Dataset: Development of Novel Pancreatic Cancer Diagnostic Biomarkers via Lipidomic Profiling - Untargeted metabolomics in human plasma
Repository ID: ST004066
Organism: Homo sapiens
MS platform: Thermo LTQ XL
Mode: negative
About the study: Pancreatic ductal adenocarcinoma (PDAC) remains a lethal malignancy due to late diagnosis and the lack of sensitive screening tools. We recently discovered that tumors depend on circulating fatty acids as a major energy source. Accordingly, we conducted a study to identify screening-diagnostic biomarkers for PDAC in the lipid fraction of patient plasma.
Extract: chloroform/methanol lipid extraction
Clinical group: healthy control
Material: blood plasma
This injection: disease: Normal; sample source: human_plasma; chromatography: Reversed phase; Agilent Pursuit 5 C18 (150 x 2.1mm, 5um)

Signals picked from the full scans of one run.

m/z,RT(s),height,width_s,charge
105.0,176,1.7e5,70,-
91.0,176,4.3e5,5,-
215.2,178,6.1e4,5,-
321.2,184,8.6e4,7,-
239.1,186,1.8e5,7,-
311.2,187,2.5e5,11,-
173.1,190,6.9e4,25,-
391.3,196,6.6e6,5,1
427.3,196,1.4e6,5,1
429.3,196,4.4e5,5,1
459.3,196,4.0e5,7,1
449.3,196,2.5e5,6,-
454.3,196,1.1e5,4,-
91.0,197,3.4e5,6,-
325.2,200,3.8e5,8,-
241.2,200,1.3e5,4,-
238.9,200,1.2e5,21,-
170.9,200,1.1e5,19,-
242.9,200,8.7e4,20,-
169.0,200,8.5e4,40,-
295.2,200,8.2e4,4,-
164.9,200,6.7e4,8,-
293.2,201,3.0e5,6,-
105.0,201,9.7e4,21,-
250.1,203,1.2e6,6,1
343.2,206,6.2e4,4,-
313.1,209,3.1e5,5,-
315.1,209,1.1e5,4,-
277.2,210,1.9e5,5,-
323.2,211,8.5e5,5,-
249.0,211,2.2e5,21,-
316.9,211,9.3e4,19,-
339.2,212,3.4e5,8,-
181.0,212,2.9e5,24,-
297.2,212,9.5e4,7,-
173.1,212,9.2e4,49,-
243.2,218,9.9e4,13,-
257.2,218,7.5e4,25,-
449.3,220,7.2e4,5,-
512.3,221,4.8e5,5,1
586.3,221,2.1e5,4,1
502.3,221,5.9e4,4,-
187.1,221,4.6e4,11,-
498.3,222,6.8e4,3,-
562.3,224,9.5e4,6,-
105.0,224,4.3e4,6,-
316.9,225,5.0e4,2,-
321.2,226,9.2e4,4,-
238.9,226,5.6e4,4,-
170.9,226,4.4e4,4,-
378.2,228,1.6e5,5,-
473.3,229,1.1e6,5,1
538.3,229,5.7e5,5,1
528.3,229,5.7e4,2,-
269.2,229,5.8e4,4,-
271.2,231,7.6e4,42,-
249.1,233,1.5e5,5,-
285.2,233,7.3e4,31,-
612.3,235,2.3e5,5,1
588.3,236,4.5e5,5,1
524.3,236,4.2e5,5,1
500.3,237,3.1e5,5,1
564.3,239,1.9e6,5,1
554.3,239,9.5e4,6,-
476.3,240,5.9e5,4,1
632.3,241,4.8e4,4,-
346.2,242,5.2e4,2,-
379.2,244,4.9e5,4,1
530.3,244,1.4e5,14,-
333.2,244,1.2e5,4,-
608.3,244,8.9e4,7,-
452.3,245,1.3e5,4,-
369.2,245,4.5e4,2,-
344.0,245,4.4e4,10,-
187.1,245,3.5e4,2,-
181.0,246,8.9e4,7,-
249.0,246,6.1e4,2,-
257.2,246,5.1e4,3,-
590.3,247,1.5e5,4,-
566.3,248,1.1e5,4,-
540.3,250,3.8e6,8,1
103.0,250,5.1e4,2,-
480.3,250,4.5e4,5,-
452.3,252,3.7e5,5,1
531.3,253,3.1e4,5,-
339.2,255,3.1e5,4,1
566.3,256,1.6e6,5,1
297.2,256,1.6e5,5,-
556.3,256,7.8e4,4,-
478.3,257,2.5e5,4,1
634.3,258,6.0e4,4,-
301.2,258,2.2e5,4,-
313.2,258,1.3e5,5,-
271.2,260,7.1e5,4,1
277.2,262,9.1e4,4,-
524.3,262,1.6e5,5,-
175.0,262,4.2e4,8,-
436.3,263,1.5e5,4,-
465.3,265,9.6e4,7,-
554.3,265,1.8e5,4,1
297.2,265,6.8e4,5,-
187.1,265,3.7e4,6,-
249.0,268,1.4e5,17,-
316.9,268,5.6e4,8,-
526.3,269,1.3e5,4,-
113.0,269,7.1e5,20,-
479.4,269,9.8e4,9,-
103.0,269,8.9e4,16,-
735.6,269,7.6e4,7,-
91.0,269,5.9e4,8,-
363.2,270,2.2e5,4,-
395.2,270,1.3e5,5,-
365.2,270,6.4e4,7,-
327.2,270,1.6e6,4,1
283.2,270,9.3e4,4,-
669.6,272,6.3e4,4,-
509.3,273,5.7e4,2,-
659.5,274,1.3e5,7,1
303.2,275,5.0e5,5,1
349.3,275,3.2e5,3,-
181.0,275,1.7e5,18,-
391.3,276,2.1e5,3,-
465.3,276,5.2e5,6,1
359.3,276,1.4e5,3,-
493.4,276,8.6e4,4,-
313.3,277,1.4e5,5,-
439.4,277,1.1e5,3,-
279.2,277,1.7e6,3,1
299.3,277,2.4e5,3,-
325.2,277,2.1e5,3,-
445.3,277,1.9e5,5,-
341.3,277,1.7e5,5,-
327.3,277,1.7e5,5,-
363.2,278,2.2e5,4,-
467.4,279,8.4e4,5,-
480.3,279,5.1e5,5,1
329.2,279,1.5e5,4,-
568.4,280,1.9e6,6,1
744.4,280,1.2e5,4,-
558.3,280,8.1e4,4,-
636.3,281,7.5e4,4,-
250.1,281,3.9e4,4,-
213.0,282,6.1e4,11,-
169.0,283,4.8e4,9,-
173.1,284,9.2e4,9,-
187.1,284,5.0e4,7,-
145.1,284,3.8e4,4,-
201.1,286,3.6e4,5,-
103.0,287,9.1e4,8,-
479.3,287,7.7e4,5,-
238.9,287,4.2e4,4,-
299.3,288,2.0e5,7,-
249.0,292,3.1e5,12,-
441.4,292,2.7e5,2,-
316.9,292,1.5e5,12,-
297.2,292,1.4e5,4,-
593.5,292,8.4e4,3,-
574.4,292,8.3e4,2,-
255.2,292,7.0e5,3,-
301.2,292,1.7e5,3,-
313.3,292,9.4e4,5,-
521.4,292,7.8e4,5,-
113.0,293,1.2e6,12,-
447.3,293,1.2e5,7,-
325.3,293,7.6e4,2,-
493.3,297,2.1e5,7,-
331.3,297,2.0e5,3,-
409.4,297,1.6e5,5,-
421.4,297,1.6e5,3,-
281.2,297,2.3e6,3,1
327.3,297,4.1e5,3,-
563.5,297,1.2e5,2,-
507.3,297,1.1e5,5,-
425.4,298,2.1e5,3,-
341.3,298,1.9e5,11,-
355.3,298,1.7e5,12,-
369.3,298,1.7e5,11,-
317.2,298,1.6e5,5,-
449.4,298,1.1e5,9,-
383.4,298,9.5e4,12,-
181.0,298,3.6e5,12,-
397.4,298,3.3e5,4,-
297.2,298,2.0e5,3,-
344.0,298,1.3e5,12,-
393.3,300,2.2e5,4,-
334.3,300,1.7e5,4,-
337.2,301,1.1e5,3,-
201.1,302,4.4e4,3,-
159.1,302,3.7e4,3,-
173.1,303,1.0e5,21,-
187.1,303,6.0e4,21,-
377.3,305,3.4e5,5,1
379.3,306,1.1e5,5,-
404.3,306,7.1e4,4,-
346.2,307,7.4e5,5,1
564.3,307,7.2e5,5,1
387.3,307,1.3e5,5,-
238.9,307,5.8e4,9,-
103.0,308,1.1e5,12,-
213.0,308,6.0e4,118,-
130.0,308,3.7e4,5,-
409.3,312,4.5e4,3,-
411.4,312,1.1e5,5,-
658.5,316,6.0e4,4,-
215.2,317,3.0e4,11,-
243.2,317,2.7e4,11,-
257.2,318,2.8e4,11,-
201.1,318,4.2e4,13,-
250.1,318,2.9e4,11,-
229.2,320,3.6e4,13,-
159.1,320,3.5e4,12,-
145.1,320,3.5e4,13,-
491.3,321,9.1e4,3,-
527.3,322,3.9e4,3,-
411.4,324,8.3e4,8,-
425.4,324,3.8e4,6,-
283.3,326,3.9e5,5,1
370.3,326,9.8e4,7,-
329.3,326,9.1e4,5,-
319.2,326,6.4e4,4,-
397.4,326,6.1e4,15,-
367.2,326,5.2e4,6,-
591.4,326,4.2e4,3,-
341.3,326,3.6e4,6,-
372.3,327,6.4e4,3,-
353.3,329,1.1e5,5,-
299.3,329,3.6e4,5,-
173.1,331,1.1e5,5,-
187.1,331,7.0e4,5,-
201.1,331,5.6e4,4,-
229.2,331,5.6e4,6,-
293.2,331,5.5e4,17,-
243.2,331,4.7e4,5,-
257.2,331,4.1e4,6,-
159.1,331,3.9e4,3,-
285.2,331,3.8e4,6,-
215.2,331,3.7e4,3,-
271.2,331,3.7e4,6,-
139.0,334,5.9e4,17,-
433.3,334,2.2e4,4,-
405.3,335,3.8e4,5,-
419.3,335,2.4e4,4,-
605.4,336,1.7e5,5,1
885.5,336,1.7e5,9,1
641.4,336,1.2e5,4,1
165.0,336,3.9e4,9,-
115.2,336,3.3e4,6,-
145.8,336,3.1e4,11,-
615.5,336,2.8e4,3,-
187.1,339,2.1e4,16,-
861.5,341,3.9e4,11,1
411.4,343,1.6e4,3,-
637.4,345,1.9e4,4,-
397.4,345,1.7e4,6,-
169.0,352,4.8e4,132,-
201.1,352,3.5e4,35,-
145.1,352,3.3e4,54,-
159.1,352,2.8e4,68,-
257.2,352,2.3e4,28,-
299.3,352,1.8e4,13,-
187.1,352,4.4e4,33,-
229.2,352,2.8e4,36,-
215.2,352,2.3e4,20,-
293.2,353,3.2e4,28,-
243.2,353,2.6e4,26,-
173.1,354,7.3e4,59,-
355.3,354,2.3e4,3,-
271.2,354,2.2e4,16,-
397.4,354,2.0e4,5,-
285.2,354,1.9e4,11,-
381.3,356,2.3e4,3,-
130.0,359,3.1e4,19,-
446.4,359,2.6e4,6,-
181.0,362,1.1e5,35,-
249.0,362,1.1e5,24,-
103.0,362,5.3e4,25,-
316.9,362,4.6e4,20,-
238.9,362,2.7e4,21,-
157.0,362,2.5e4,45,-
170.9,362,1.8e4,3,-
729.6,365,3.6e4,7,-
699.6,365,2.6e4,4,-
709.6,367,2.1e4,4,-
787.5,369,2.2e4,3,-
719.5,369,2.3e5,6,1
653.6,373,8.0e4,6,1
643.6,373,3.0e4,4,-
607.4,373,1.9e4,3,-
745.5,377,2.1e5,7,1
813.5,377,1.9e4,5,-
91.0,378,2.4e4,52,-
554.5,381,3.1e4,5,-
215.2,383,1.4e4,6,-
131.1,384,1.8e4,29,-
293.2,384,1.4e4,9,-
249.0,385,7.1e4,16,-
316.9,385,2.6e4,13,-
130.0,385,1.7e4,6,-
580.5,388,1.9e4,4,-
733.5,390,6.2e4,7,1
774.5,391,4.7e4,7,1
239.1,393,1.7e4,34,-
138.0,395,2.5e4,53,-
800.5,396,4.7e4,6,1
850.6,398,1.8e4,10,-
103.0,399,1.8e4,4,-
129.0,400,2.0e4,12,-
824.5,401,1.2e5,8,1
155.0,401,3.6e4,23,-
250.1,403,7.5e4,24,1
111.0,405,1.5e4,13,-
233.2,405,1.2e4,55,-
115.2,405,1.2e4,17,-
826.6,406,7.5e4,6,1
801.5,406,1.7e4,5,-
145.8,412,9.2e3,7,-
747.6,412,3.7e5,7,1
737.5,412,9.6e3,5,-
251.1,417,9.8e3,4,-
850.6,420,1.1e5,8,1
762.5,421,3.9e4,6,1
513.3,422,1.9e4,3,-
773.6,422,1.4e4,6,-
103.0,423,4.1e4,12,-
776.5,423,1.8e4,6,-
251.1,426,8.3e3,5,-
826.6,428,1.6e5,7,1
582.5,428,2.4e4,7,-
145.8,428,9.6e3,4,-
852.6,432,1.1e4,7,-
138.0,433,6.4e3,5,-
802.6,434,2.1e5,12,1
129.0,438,2.5e4,36,-
127.0,439,9.1e3,9,-
746.5,442,1.9e4,7,-
115.2,443,1.2e4,28,-
828.6,444,7.8e4,19,1
187.1,446,1.3e4,15,-
138.0,447,1.3e4,4,-
830.6,447,1.2e4,10,-
239.1,447,1.1e4,6,-
159.1,447,1.1e4,29,-
249.0,449,1.2e4,10,-
852.6,450,2.4e4,6,1
810.6,450,1.2e4,3,-
722.5,455,2.0e5,4,1
495.3,455,6.8e4,10,-
469.3,455,5.3e4,10,-
764.5,455,2.7e4,3,-
141.0,455,2.4e4,6,-
409.4,455,2.3e4,7,-
344.0,456,3.7e4,15,-
395.4,456,2.4e4,6,-
748.5,459,2.2e5,8,1
113.0,460,1.9e6,8,1
130.0,461,5.1e4,6,-
127.0,461,3.4e4,12,-
381.4,461,2.4e4,10,-
698.5,462,9.1e4,4,1
139.0,462,2.2e4,5,-
181.0,462,6.6e4,12,-
157.0,462,4.7e4,8,-
249.0,462,4.4e4,10,-
724.5,462,3.2e4,3,-
581.5,462,2.4e4,4,-
293.2,462,2.3e4,4,-
812.6,466,3.0e4,7,1
816.6,467,1.6e4,5,-
239.1,467,1.0e4,7,-
775.6,469,6.1e4,7,1
838.6,469,1.7e4,6,-
111.0,470,1.6e4,47,-
250.1,471,5.8e4,107,-
91.0,471,2.3e4,22,-
778.6,472,2.2e4,7,-
878.6,474,2.7e4,8,1
790.5,478,8.9e3,4,-
103.0,478,2.4e4,23,-
145.8,479,9.4e3,5,-
804.6,480,1.6e5,10,1
127.0,483,9.2e3,8,-
854.6,488,7.8e4,9,1
233.2,488,1.0e4,40,-
766.5,488,1.9e4,8,-
239.1,490,9.4e3,3,-
159.0,491,1.4e4,32,-
251.1,491,8.1e3,18,-
145.8,497,6.9e3,4,-
830.6,498,1.3e5,16,1
129.0,498,2.3e4,47,-
742.5,500,1.0e4,6,-
774.5,507,1.0e4,4,-
239.0,511,1.3e4,14,-
130.0,513,1.2e4,7,-
750.5,518,2.3e4,10,-
856.6,521,5.6e4,12,1
111.0,522,1.4e4,13,-
229.2,533,1.1e4,10,-
103.0,534,3.1e4,27,-
726.5,534,1.4e4,4,-
